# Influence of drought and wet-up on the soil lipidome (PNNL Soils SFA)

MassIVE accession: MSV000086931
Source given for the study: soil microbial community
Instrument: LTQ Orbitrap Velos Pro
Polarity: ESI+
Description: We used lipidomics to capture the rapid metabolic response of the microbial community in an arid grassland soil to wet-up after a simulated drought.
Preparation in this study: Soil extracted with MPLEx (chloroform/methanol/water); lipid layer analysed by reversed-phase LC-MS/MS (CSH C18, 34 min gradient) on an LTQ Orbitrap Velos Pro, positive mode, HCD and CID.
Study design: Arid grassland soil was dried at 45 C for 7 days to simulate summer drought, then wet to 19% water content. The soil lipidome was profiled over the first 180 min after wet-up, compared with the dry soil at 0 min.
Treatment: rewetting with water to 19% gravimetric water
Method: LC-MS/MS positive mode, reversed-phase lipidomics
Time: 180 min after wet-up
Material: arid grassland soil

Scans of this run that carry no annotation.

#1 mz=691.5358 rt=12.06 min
227.1351 2
245.1663 12
358.3181 8
447.4206 8
465.3879 2
550.4541 3
560.5081 14
578.4698 100
579.1043 3
663.5711 4
673.6089 5

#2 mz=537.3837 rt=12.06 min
277.1338 2
278.1299 2
279.1968 2
286.2540 2
341.2623 2
342.2354 6
343.2144 7
344.2062 6
345.2177 6
347.1845 2
399.3522 2
400.2794 6
401.3810 8
411.3334 3
412.2773 7
413.2487 10
451.4543 2
467.3897 8
468.3722 31
469.3316 100
481.4039 3
519.4317 24

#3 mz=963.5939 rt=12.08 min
283.0819 9
311.0764 18
379.1777 2
424.2242 20
451.3139 12
469.3392 8
495.3268 8
513.2755 100
614.4194 25
632.4497 20
653.5722 3
703.4901 3
723.4338 2
761.4879 32
779.4875 32
800.5963 4
816.5651 4
834.6812 4
846.6873 2
850.6912 2
874.5463 31
892.5562 85
918.6365 4
935.6618 61
944.6787 2
945.6821 29

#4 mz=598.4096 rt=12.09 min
191.1901 3
243.2542 2
343.3044 3
367.3489 2
393.2710 9
411.3039 20
417.3900 2
435.3179 4
445.4173 3
447.4043 6
461.2902 10
469.3933 2
479.3811 9
495.3946 5
511.9921 3
513.3157 100
514.2132 3
530.3941 4
537.5515 3
542.4371 2
562.5889 4
563.4319 6
570.5583 2
579.6234 13
580.5735 50
581.4080 54

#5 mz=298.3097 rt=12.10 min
131.9838 5
140.1606 3
161.1503 3
171.2221 4
185.2029 7
192.1144 3
198.1888 6
207.0998 3
211.1265 4
225.2813 4
228.2680 8
239.2012 5
241.2222 16
245.2129 12
262.2789 5
263.2435 46
270.3274 7
279.1571 15
280.2988 92
281.2208 100
288.0372 3

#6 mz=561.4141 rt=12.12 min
144.9692 12
176.9505 100
367.3333 2
493.4333 5
505.3191 3
517.4924 2
525.3434 2
543.3721 25

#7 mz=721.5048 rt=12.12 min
427.3369 2
467.3873 2
513.3012 4
563.4566 2
580.7095 4
581.4270 8
585.2999 4
597.4403 5
619.3792 15
622.4734 2
623.6461 2
635.5414 2
637.4356 5
652.5977 6
653.3871 35
661.4005 3
663.5059 7
665.3535 9
667.5386 3
675.6589 4
677.6572 3
684.5377 2
685.6230 13
693.7551 3
702.7173 25
703.5783 100
704.5731 9

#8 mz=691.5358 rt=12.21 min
227.1019 3
245.1247 16
358.2480 10
447.3598 8
465.4515 2
560.4652 14
578.4468 100
579.1096 2
663.5886 3
673.5684 5

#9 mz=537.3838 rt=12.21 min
277.1577 2
278.1245 3
279.1737 3
341.2671 2
342.2599 5
343.2369 8
344.2159 5
345.2198 7
399.3378 3
400.2823 6
401.2899 8
411.3444 3
412.2595 5
413.3660 9
467.4215 8
468.3986 33
469.3652 100
481.3609 5
518.6951 3
519.4600 25

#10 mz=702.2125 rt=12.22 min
95.0848 4
109.1010 3
114.1050 3
164.0927 37
166.0714 10
175.1075 3
223.0623 9
281.0505 9
285.0109 5
299.0627 4
330.9696 3
341.0155 12
351.1882 3
355.0689 30
355.3011 7
359.0286 5
384.3257 100
385.3294 13
401.3525 37
402.3517 5
429.0827 5
448.7776 3
450.2599 3
459.4739 3
522.2638 3
528.3863 3
529.9698 3
547.1727 4
665.5969 5

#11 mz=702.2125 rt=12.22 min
207.0169 3
223.0186 10
281.0564 6
297.0769 9
315.0720 4
355.0982 18
371.0674 34
429.0907 42
445.1429 62
463.1070 4
519.1072 5
561.6255 2
633.4987 3
651.2957 4
665.0804 4
665.6987 49
666.6122 27
667.2213 42
673.7014 2
683.6578 100
684.6346 58
685.4792 5

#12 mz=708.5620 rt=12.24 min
322.3112 4
568.1340 2
584.4465 2
607.5522 3
639.4631 2
640.4720 10
650.4514 6
652.4154 5
662.7084 4
663.5700 22
664.6515 4
672.6353 14
673.6015 6
676.5806 3
680.5540 3
689.7047 10
690.6523 100
691.6276 20

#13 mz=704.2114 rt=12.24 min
124.1619 6
150.0777 11
157.8170 5
164.0925 100
223.0604 9
230.1135 7
236.7361 6
323.7891 6
343.1923 12
356.0638 6
357.0629 8
372.2850 6
425.3865 27
426.1174 6
431.3618 12
505.6149 5
620.3182 6
635.3067 8
651.4756 6
653.7778 6
685.5004 6

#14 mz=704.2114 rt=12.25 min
164.0482 7
223.0437 7
281.0349 5
297.0343 8
355.0137 11
357.1492 11
371.0702 16
372.0405 11
373.0782 19
425.3402 17
426.4972 5
429.1045 14
430.2030 12
431.0963 32
445.1324 16
446.0878 15
447.1537 43
535.6138 8
536.4952 5
563.5498 12
573.3766 6
590.4502 25
591.5568 12
604.5268 7
619.4844 5
634.5001 8
635.4775 13
636.4944 15
648.4150 7
653.1329 8
667.7861 25
669.0486 68
675.6543 6
685.5954 95
686.6030 100
687.6916 6

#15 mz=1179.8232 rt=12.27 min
475.4421 4
492.1589 3
598.4944 4
601.2484 3
627.6512 3
646.5364 3
675.5741 3
717.2222 4
725.5759 3
742.5261 3
765.5634 3
819.8687 4
846.8963 4
852.8591 4
863.5925 3
865.7432 3
881.3543 3
882.8456 5
901.6450 7
923.6011 3
952.8539 4
1014.0544 3
1055.7548 3
1063.8356 3
1091.5333 3
1103.9436 3
1111.1104 8
1112.0122 8
1119.9341 3
1121.7515 11
1135.9661 23
1143.8042 7
1148.0552 7
1161.9658 100
1163.1113 6
1171.5820 7

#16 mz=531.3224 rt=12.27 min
213.0310 15
227.0829 3
269.0933 38
283.1458 3
325.1560 74
363.1622 8
419.1977 100
433.2492 4
457.2497 3
475.2599 99
489.3127 3
531.3234 26

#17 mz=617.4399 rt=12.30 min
145.0162 14
177.0236 100
251.0865 5
423.4492 2
543.4903 4
549.4082 4
581.5616 2
598.8820 3
599.5855 16

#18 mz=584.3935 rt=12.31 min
135.0615 6
277.1752 4
332.2820 23
343.2715 12
365.2553 4
367.3196 4
379.3206 4
393.2390 27
411.2259 42
414.9165 3
417.3418 8
431.3289 10
433.2812 5
435.2915 7
443.3650 10
448.3258 4
460.3331 4
461.3179 32
479.3604 29
481.1520 10
482.4308 4
497.4021 4
498.4410 18
499.3005 71
502.5226 7
515.3516 12
516.3591 29
523.4276 9
528.4343 6
541.4892 5
542.3826 9
548.4976 8
549.4196 13
565.5515 36
566.5346 98
567.4030 100

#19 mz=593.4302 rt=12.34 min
467.3762 3
525.2776 6
535.3638 100
536.0433 3
537.3613 3
547.4957 2
557.4930 5
574.6745 8
575.5339 46
576.4244 3

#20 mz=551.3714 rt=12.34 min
95.0852 5
109.1011 5
135.1168 12
221.0795 5
275.1285 8
277.1434 36
291.1602 6
292.1632 15
293.1395 17
339.1955 6
341.1739 12
342.2146 16
343.2141 11
345.1702 6
347.1850 8
357.2051 23
358.2088 46
359.2118 45
397.2354 11
401.2335 5
409.2353 23
413.2666 5
414.2728 8
415.2400 7
415.2817 5
426.2709 10
427.2394 17
427.2869 11
439.1977 5
465.2970 9
481.3329 7
482.3353 7
483.2996 27
483.3550 10
495.3037 7
533.2789 100

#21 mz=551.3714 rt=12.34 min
277.1007 2
279.1572 3
342.2006 3
343.2683 2
347.1210 5
357.2419 3
358.2698 2
359.2538 4
395.2196 2
413.3644 2
414.3157 3
415.2660 8
425.2754 7
426.3229 3
427.2557 11
463.3801 3
465.3517 9
467.4380 2
481.4104 6
482.3911 18
483.3391 100
484.0016 3
495.3235 8
515.4383 4
521.4297 4
532.7577 7
533.4222 53

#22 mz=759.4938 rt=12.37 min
201.1561 3
211.0040 4
257.2128 26
275.2365 4
349.3016 16
485.3475 100
541.3771 2
553.3536 23
567.3911 6
623.6609 4
665.6763 3
683.7823 5
691.5087 3
701.7014 11
703.5842 3
723.7101 6
740.7061 11
741.6528 29

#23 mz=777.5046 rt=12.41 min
257.1849 2
347.2171 4
349.2317 12
351.2541 6
485.2145 3
557.4162 3
623.5258 7
637.4554 3
653.4813 5
703.5375 4
709.5875 7
717.6129 2
719.4008 6
721.4592 7
731.6835 2
740.6860 3
741.6307 7
758.8217 27
759.5768 100
760.4645 5

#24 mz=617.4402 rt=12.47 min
144.9508 12
177.0016 100
251.0424 6
350.2359 2
351.3456 2
423.3352 3
425.3051 3
481.3593 3
493.3734 4
529.4789 2
531.4229 8
543.4454 6
547.3790 2
549.4067 17
561.4136 3
581.5086 8
598.8691 8
599.5152 62

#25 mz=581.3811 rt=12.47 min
275.1938 2
354.3430 2
359.1853 5
361.3312 4
377.2576 12
410.3304 9
411.3366 17
423.4053 3
439.4542 3
441.3390 14
445.3415 3
457.3785 6
461.3930 3
467.4057 3
477.4276 3
479.3849 18
495.3914 10
497.3797 11
507.4990 3
511.4376 3
512.5113 5
513.3965 61
517.3419 3
521.4207 5
522.4677 4
523.4542 9
525.3798 14
535.5497 8
537.4946 7
544.7900 3
545.5096 15
553.5836 3
562.5151 31
563.4731 100
564.4739 3
565.2156 3

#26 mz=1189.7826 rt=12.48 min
531.3222 2
793.7154 2
797.6900 2
828.7510 16
877.9181 2
892.2488 3
899.9774 2
901.8047 3
909.7908 12
927.7582 100
975.8588 2
977.7510 2
1051.7997 4
1076.2107 4
1102.4233 4
1103.9679 3
1106.0319 2
1120.8110 5
1121.8196 8
1129.8904 2
1145.8396 4
1148.3752 2
1153.9221 7
1157.8918 5
1171.8464 72
1181.1855 4

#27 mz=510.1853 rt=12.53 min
237.0453 11
238.0434 5
239.0546 12
460.2666 5
461.1880 100
492.5222 3

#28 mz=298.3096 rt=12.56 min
142.0578 5
143.0823 4
154.0632 3
156.1028 7
178.1634 3
179.1463 3
189.0468 7
196.2452 3
199.2131 4
214.1162 13
224.2130 3
228.2588 19
239.2978 4
245.1826 18
252.2582 9
253.0490 9
255.3207 2
257.2132 3
263.2563 57
270.0529 3
271.3351 2
280.2250 100
281.2904 76
282.1761 5

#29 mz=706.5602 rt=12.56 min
427.4685 16
428.4604 8
669.7646 7
670.6693 11
671.6809 12
687.7186 44
688.6990 100
689.6135 13

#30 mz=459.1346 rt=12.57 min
149.0447 3
163.0603 19
181.0708 2
221.0841 12
237.0788 100
266.9989 3
281.0506 6
285.0090 3
299.0614 2
355.0694 9

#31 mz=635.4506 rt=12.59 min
282.2601 4
308.3414 3
343.3429 2
423.5176 2
427.4393 2
431.4477 3
443.3741 3
493.4711 2
495.3738 2
499.4554 5
509.4245 3
510.5358 2
511.3524 7
533.4344 4
537.6339 2
549.4692 6
559.6664 2
561.3824 2
565.3790 3
566.5206 3
567.5079 25
575.5574 2
577.3560 4
579.4644 6
581.6010 2
599.5406 9
603.5084 3
607.5051 2
617.5258 100
618.5202 12

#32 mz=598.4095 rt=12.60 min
135.1640 4
243.1384 5
332.2712 3
343.1602 3
350.1998 7
365.1831 3
393.1704 17
394.2464 3
411.2532 27
417.4056 4
429.3223 3
435.3603 6
443.2360 3
445.3580 2
461.3188 16
467.2276 3
479.3464 12
495.3351 5
496.5033 2
511.4920 3
512.7251 14
513.3695 52
514.4630 4
516.5669 3
530.4429 8
537.5094 3
538.4713 2
540.4518 3
552.5108 4
553.5212 3
562.5551 10
563.4264 8
566.5165 2
579.4891 26
580.5276 100
581.4430 62

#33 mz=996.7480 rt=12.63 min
431.1262 2
553.5992 4
718.3236 4
719.4232 4
741.6996 2
744.8004 3
761.7354 3
784.4769 2
842.8647 3
878.4230 2
879.7158 2
882.0013 3
883.2500 5
894.6406 2
912.7102 2
916.0406 3
920.7531 2
921.7225 3
922.5339 2
925.8683 5
927.7267 5
928.7147 9
936.6012 2
938.5038 7
940.5980 3
943.8596 4
959.7823 3
960.8843 25
961.7849 12
964.8375 9
965.8337 3
968.1224 2
968.9913 4
977.7702 19
978.7733 100
979.7249 18

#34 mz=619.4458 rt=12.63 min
145.0281 9
146.0314 4
177.0542 100
178.0576 62
179.0596 19
195.0649 2
619.4459 36

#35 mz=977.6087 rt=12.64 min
283.1065 10
311.0886 15
424.1930 17
465.3729 11
483.4273 5
495.2696 7
513.2847 89
527.2643 7
564.3637 4
582.3616 27
628.4495 26
646.4788 18
667.5779 3
717.7132 2
723.3596 3
740.6026 2
761.6762 2
774.9005 3
775.5731 29
779.5095 3
793.5007 26
814.6522 3
830.6141 4
848.6518 3
874.5779 2
888.6314 26
892.5731 12
906.6473 100
932.6940 4
941.8574 3
944.8723 3
945.7668 2
949.6782 52
958.9331 10
959.7048 51
960.6847 2

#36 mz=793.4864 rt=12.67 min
176.9812 87
251.1361 3
311.0555 30
349.1968 4
351.1248 3
353.0827 13
427.2146 4
465.4587 3
483.4803 4
599.5580 7
617.5185 100
631.6485 3
646.5045 3
657.4895 3
659.5657 7
669.4783 12
677.6721 3
691.7324 3
701.5141 4
719.5529 13
723.2996 3
725.4902 8
733.6387 11
735.6845 7
737.4987 6
757.7545 12
761.6896 5
765.6721 3
774.8549 10
775.6687 91
776.6183 6

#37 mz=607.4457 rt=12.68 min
95.0849 4
109.1008 4
123.1172 3
124.0059 28
135.1153 2
149.1325 3
253.2683 3
334.2405 96
335.2436 100
338.2363 3
339.2408 2
341.2071 3
352.2511 66
353.2544 77
357.2042 10
377.2494 2
495.2645 4
556.3435 2
571.4563 40
589.4666 30

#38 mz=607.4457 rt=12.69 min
334.2664 3
335.3019 2
352.2826 11
353.2674 9
481.4364 3
549.4069 100
571.5069 4
588.5153 27
589.4917 70

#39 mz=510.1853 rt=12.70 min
237.0755 12
238.0350 5
239.0345 11
313.1063 2
461.0933 100
492.4469 8
493.6012 3

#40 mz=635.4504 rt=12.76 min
307.3445 2
345.2835 2
411.3081 2
413.3525 3
423.5110 4
427.3469 4
465.4415 2
495.4478 4
499.4098 4
507.6905 2
509.4739 4
511.3195 9
533.4819 3
547.6008 4
549.1476 3
551.3385 3
553.5622 2
559.5642 3
566.5433 3
567.4344 25
572.6263 2
577.5292 7
579.4560 6
589.5748 3
599.6705 6
603.5717 4
616.6454 3
617.5332 100
618.6108 17
